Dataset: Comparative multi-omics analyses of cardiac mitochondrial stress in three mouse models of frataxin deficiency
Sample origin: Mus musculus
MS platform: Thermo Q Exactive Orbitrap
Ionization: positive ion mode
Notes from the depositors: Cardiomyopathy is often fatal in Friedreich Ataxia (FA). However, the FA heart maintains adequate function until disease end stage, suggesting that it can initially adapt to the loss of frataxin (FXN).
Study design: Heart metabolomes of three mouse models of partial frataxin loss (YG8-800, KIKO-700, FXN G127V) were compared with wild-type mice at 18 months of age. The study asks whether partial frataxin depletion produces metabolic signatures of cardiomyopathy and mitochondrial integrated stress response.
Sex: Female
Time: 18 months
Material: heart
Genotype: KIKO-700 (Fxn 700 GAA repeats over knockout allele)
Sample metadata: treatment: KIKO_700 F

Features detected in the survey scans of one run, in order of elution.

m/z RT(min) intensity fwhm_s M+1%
164.082 8.70 5.3e4 6 -
329.006 8.70 5.2e4 12 -
247.004 8.72 1.7e5 22 -
224.979 8.72 9.6e4 14 -
404.993 8.72 5.6e4 4 -
218.034 8.72 4.4e4 84 -
322.006 8.75 7.9e4 16 -
148.993 8.75 6.9e4 27 -
162.083 8.75 6.7e4 17 -
182.026 8.75 6.7e4 59 -
164.070 8.75 5.8e4 56 -
162.088 8.77 2.7e5 11 -
206.028 8.77 2.4e5 32 -
262.982 8.77 2.3e5 17 -
390.260 8.77 1.8e5 9 -
160.111 8.77 1.1e5 11 -
164.113 8.77 7.5e4 18 -
162.067 8.77 6.7e4 10 -
388.280 8.77 6.5e4 5 -
338.967 8.77 6.4e4 12 -
140.071 8.77 6.3e4 9 -
536.165 8.77 5.8e4 15 -
160.121 8.79 1.8e5 6 -
244.103 8.79 1.5e5 11 -
320.262 8.79 6.6e4 7 -
144.065 8.81 1.5e5 11 -
125.021 8.81 8.8e4 5 -
152.071 8.83 1.6e5 17 -
260.080 8.83 1.3e5 12 -
115.095 8.83 9.8e4 49 -
153.066 8.83 8.4e4 102 -
200.068 8.85 1.5e5 16 -
345.199 8.85 1.3e5 7 -
285.129 8.85 1.3e5 16 -
162.615 8.85 9.3e4 16 -
307.222 8.87 1.9e5 9 -
305.027 8.87 1.3e5 11 -
107.967 8.87 1.2e5 7 -
195.123 8.89 7.8e4 11 -
100.039 8.89 7.2e4 20 -
